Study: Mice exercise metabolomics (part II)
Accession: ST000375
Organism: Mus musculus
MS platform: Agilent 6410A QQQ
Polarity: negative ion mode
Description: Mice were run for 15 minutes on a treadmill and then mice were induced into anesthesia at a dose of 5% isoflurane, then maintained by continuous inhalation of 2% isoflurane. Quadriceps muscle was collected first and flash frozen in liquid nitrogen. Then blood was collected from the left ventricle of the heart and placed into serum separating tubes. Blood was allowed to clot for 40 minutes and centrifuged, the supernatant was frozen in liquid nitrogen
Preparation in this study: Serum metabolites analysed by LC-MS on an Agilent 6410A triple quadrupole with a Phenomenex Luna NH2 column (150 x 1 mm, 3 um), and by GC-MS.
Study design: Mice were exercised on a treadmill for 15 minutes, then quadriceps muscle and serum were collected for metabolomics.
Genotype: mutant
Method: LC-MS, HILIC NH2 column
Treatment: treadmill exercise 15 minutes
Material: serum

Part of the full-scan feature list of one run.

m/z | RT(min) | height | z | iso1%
128.007 | 8.27 | 1.6e3 | - | -
253.018 | 8.27 | 1.1e3 | - | -
939.600 | 8.27 | 1.1e3 | - | -
1190.129 | 8.29 | 3.0e3 | 1 | 34
514.284 | 8.29 | 1.5e3 | - | -
81.954 | 8.29 | 1.1e3 | - | -
174.088 | 8.30 | 2.0e3 | - | -
1004.108 | 8.30 | 1.9e3 | - | -
121.029 | 8.30 | 1.6e3 | - | -
252.021 | 8.32 | 1.8e3 | - | -
939.101 | 8.32 | 1.6e3 | - | -
755.077 | 8.32 | 7.9e2 | - | -
938.600 | 8.34 | 3.5e3 | - | -
628.060 | 8.34 | 3.0e3 | 1 | 19
190.056 | 8.34 | 1.9e3 | - | -
129.090 | 8.34 | 7.7e2 | - | -
190.053 | 8.35 | 1.9e3 | - | -
999.609 | 8.37 | 3.4e3 | - | -
64.971 | 8.37 | 7.7e2 | - | -
119.976 | 8.39 | 1.7e3 | - | -
763.001 | 8.40 | 1.0e3 | - | -
173.117 | 8.42 | 1.6e3 | - | -
1136.615 | 8.42 | 1.3e3 | 1 | 57
1001.391 | 8.44 | 8.5e2 | - | -
762.498 | 8.45 | 1.8e3 | - | -
630.177 | 8.45 | 1.6e3 | - | -
176.044 | 8.47 | 1.4e3 | - | -
1149.107 | 8.47 | 8.7e2 | - | -
1144.098 | 8.47 | 8.4e2 | 1 | 70
721.963 | 8.49 | 1.2e3 | - | -
214.145 | 8.49 | 1.1e3 | - | -
1039.065 | 8.49 | 9.7e2 | - | -
74.025 | 8.50 | 1.1e3 | - | -
247.038 | 8.50 | 8.4e2 | - | -
772.056 | 8.52 | 2.3e3 | - | -
129.092 | 8.52 | 8.1e2 | - | -
539.138 | 8.54 | 1.6e3 | 1 | 29
1039.060 | 8.54 | 9.5e2 | - | -
1081.589 | 8.54 | 7.7e2 | - | -
1147.109 | 8.55 | 2.0e3 | - | -
721.460 | 8.55 | 1.3e3 | - | -
168.016 | 8.55 | 8.9e2 | - | -
280.981 | 8.57 | 7.8e2 | - | -
662.020 | 8.59 | 1.6e3 | - | -
914.049 | 8.59 | 1.4e3 | 1 | 25
722.468 | 8.60 | 2.2e3 | 2 | 84
396.018 | 8.60 | 1.7e3 | - | -
259.126 | 8.60 | 1.2e3 | - | -
299.103 | 8.62 | 1.9e3 | - | -
648.045 | 8.62 | 1.5e3 | - | -
230.986 | 8.62 | 1.0e3 | - | -
773.053 | 8.64 | 3.3e3 | - | -
272.006 | 8.64 | 2.1e3 | - | -
1043.072 | 8.64 | 9.8e2 | 1 | 37
160.842 | 8.64 | 7.7e2 | - | -
934.034 | 8.65 | 8.1e2 | - | -
750.497 | 8.67 | 2.3e3 | 1 | 37
793.045 | 8.67 | 1.6e3 | - | -
539.003 | 8.67 | 1.3e3 | - | -
227.199 | 8.67 | 1.1e3 | - | -
126.106 | 8.67 | 1.0e3 | - | -
144.067 | 8.67 | 8.5e2 | - | -
284.268 | 8.67 | 7.8e2 | - | -
809.017 | 8.69 | 8.6e2 | - | -
164.001 | 8.70 | 9.6e2 | - | -
180.991 | 8.70 | 8.8e2 | - | -
918.059 | 8.74 | 1.2e3 | - | -
647.049 | 8.74 | 1.0e3 | - | -
417.071 | 8.75 | 1.0e3 | - | -
494.971 | 8.75 | 7.9e2 | - | -
227.064 | 8.79 | 1.0e3 | - | -
543.015 | 8.80 | 1.8e3 | - | -
288.975 | 8.80 | 1.3e3 | - | -
227.202 | 8.80 | 1.1e3 | - | -
433.972 | 8.80 | 9.1e2 | - | -
273.001 | 8.84 | 2.8e3 | - | -
558.988 | 8.84 | 1.2e3 | - | -
417.077 | 8.84 | 8.0e2 | - | -
279.233 | 8.84 | 8.0e2 | - | -
418.001 | 8.87 | 2.0e3 | - | -
183.961 | 8.87 | 1.4e3 | - | -
265.147 | 8.89 | 8.9e2 | - | -
308.034 | 8.90 | 1.5e3 | - | -
115.076 | 8.90 | 1.3e3 | - | -
396.017 | 8.90 | 8.6e2 | - | -
751.507 | 8.90 | 8.6e2 | - | -
297.107 | 8.90 | 8.2e2 | - | -
109.041 | 8.92 | 2.3e3 | - | -
313.114 | 8.92 | 2.0e3 | - | -
227.069 | 8.92 | 1.1e3 | - | -
271.155 | 8.92 | 8.7e2 | - | -
272.003 | 8.94 | 1.5e3 | - | -
167.044 | 8.95 | 2.3e3 | - | -
147.067 | 8.95 | 2.2e3 | - | -
433.976 | 8.95 | 1.0e3 | - | -
218.995 | 8.95 | 8.3e2 | - | -
439.056 | 8.95 | 7.7e2 | - | -
180.990 | 8.97 | 1.4e3 | - | -
272.088 | 8.97 | 1.2e3 | - | -
121.030 | 8.97 | 8.7e2 | - | -
739.002 | 8.99 | 2.5e3 | 1 | 29
283.265 | 9.00 | 3.2e3 | - | -
159.104 | 9.00 | 1.4e3 | - | -
697.964 | 9.02 | 1.5e3 | - | -
199.171 | 9.02 | 8.6e2 | - | -
297.113 | 9.04 | 1.7e3 | 1 | 21
205.020 | 9.04 | 1.7e3 | - | -
187.102 | 9.04 | 1.5e3 | - | -
250.031 | 9.04 | 8.3e2 | - | -
183.964 | 9.05 | 1.8e3 | - | -
265.146 | 9.05 | 9.0e2 | - | -
394.976 | 9.05 | 8.2e2 | - | -
274.052 | 9.07 | 1.1e3 | - | -
227.200 | 9.07 | 1.0e3 | - | -
154.947 | 9.07 | 9.3e2 | - | -
285.102 | 9.09 | 2.5e3 | - | -
697.461 | 9.09 | 1.5e3 | - | -
705.991 | 9.09 | 9.5e2 | - | -
299.110 | 9.09 | 9.2e2 | - | -
494.969 | 9.09 | 7.9e2 | - | -
739.506 | 9.10 | 1.5e3 | - | -
417.070 | 9.10 | 8.9e2 | - | -
262.138 | 9.12 | 1.2e3 | - | -
330.975 | 9.12 | 1.1e3 | - | -
194.906 | 9.12 | 8.7e2 | - | -
346.118 | 9.14 | 3.4e3 | - | -
195.811 | 9.14 | 1.9e3 | - | -
223.041 | 9.14 | 1.5e3 | - | -
712.987 | 9.15 | 2.6e3 | - | -
297.109 | 9.15 | 1.3e3 | - | -
210.930 | 9.15 | 7.8e2 | - | -
698.468 | 9.17 | 1.7e3 | 2 | 97
241.217 | 9.17 | 8.0e2 | - | -
197.808 | 9.19 | 2.4e3 | - | -
727.000 | 9.19 | 1.7e3 | 2 | 47
187.107 | 9.19 | 1.1e3 | - | -
347.109 | 9.20 | 7.8e2 | - | -
171.139 | 9.24 | 1.6e3 | - | -
280.984 | 9.24 | 1.2e3 | - | -
271.091 | 9.24 | 9.1e2 | - | -
699.475 | 9.25 | 1.1e3 | - | -
172.958 | 9.27 | 1.9e3 | - | -
230.986 | 9.27 | 1.3e3 | - | -
325.019 | 9.27 | 1.3e3 | - | -
154.949 | 9.27 | 9.8e2 | - | -
195.812 | 9.29 | 1.9e3 | - | -
168.036 | 9.29 | 1.8e3 | - | -
713.993 | 9.29 | 1.5e3 | - | -
59.015 | 9.32 | 1.4e3 | - | -
713.490 | 9.35 | 2.1e3 | - | -
230.987 | 9.35 | 1.2e3 | - | -
417.077 | 9.35 | 1.1e3 | - | -
195.044 | 9.37 | 1.8e3 | - | -
176.046 | 9.37 | 1.6e3 | - | -
180.988 | 9.37 | 9.9e2 | - | -
321.129 | 9.39 | 1.2e3 | - | -
160.842 | 9.39 | 1.1e3 | - | -
208.070 | 9.39 | 1.0e3 | - | -
232.925 | 9.39 | 9.3e2 | - | -
329.098 | 9.40 | 8.0e2 | - | -
203.020 | 9.42 | 1.6e3 | - | -
616.360 | 9.42 | 1.2e3 | 2 | 75
262.064 | 9.42 | 9.1e2 | - | -
195.041 | 9.45 | 1.8e3 | - | -
997.014 | 9.45 | 1.4e3 | - | -
806.987 | 9.45 | 9.6e2 | - | -
271.099 | 9.45 | 9.0e2 | - | -
325.106 | 9.45 | 8.4e2 | - | -
347.095 | 9.47 | 1.2e3 | - | -
697.460 | 9.47 | 7.7e2 | - | -
263.055 | 9.49 | 2.6e3 | - | -
570.282 | 9.49 | 1.3e3 | - | -
276.050 | 9.49 | 1.3e3 | - | -
285.102 | 9.50 | 1.7e3 | - | -
329.093 | 9.50 | 1.3e3 | - | -
304.060 | 9.50 | 7.8e2 | - | -
331.105 | 9.54 | 1.4e3 | - | -
136.892 | 9.54 | 1.3e3 | - | -
703.188 | 9.54 | 1.2e3 | - | -
271.156 | 9.54 | 1.1e3 | - | -
134.895 | 9.55 | 3.5e3 | - | -
250.042 | 9.55 | 1.6e3 | - | -
332.079 | 9.55 | 1.1e3 | - | -
274.052 | 9.57 | 3.2e3 | - | -
330.082 | 9.57 | 1.5e3 | - | -
258.145 | 9.57 | 8.9e2 | - | -
317.096 | 9.57 | 8.6e2 | - | -
330.973 | 9.57 | 8.2e2 | - | -
318.064 | 9.57 | 7.7e2 | - | -
227.137 | 9.59 | 9.5e2 | - | -
172.957 | 9.60 | 1.9e3 | - | -
592.360 | 9.60 | 1.6e3 | 2 | 58
325.019 | 9.60 | 1.4e3 | - | -
1185.737 | 9.60 | 1.4e3 | 1 | 75
160.842 | 9.60 | 1.4e3 | - | -
235.040 | 9.60 | 1.3e3 | - | -
288.068 | 9.60 | 9.6e2 | - | -
698.472 | 9.60 | 7.9e2 | - | -
593.368 | 9.62 | 2.0e3 | 2 | 55
339.036 | 9.62 | 1.8e3 | - | -
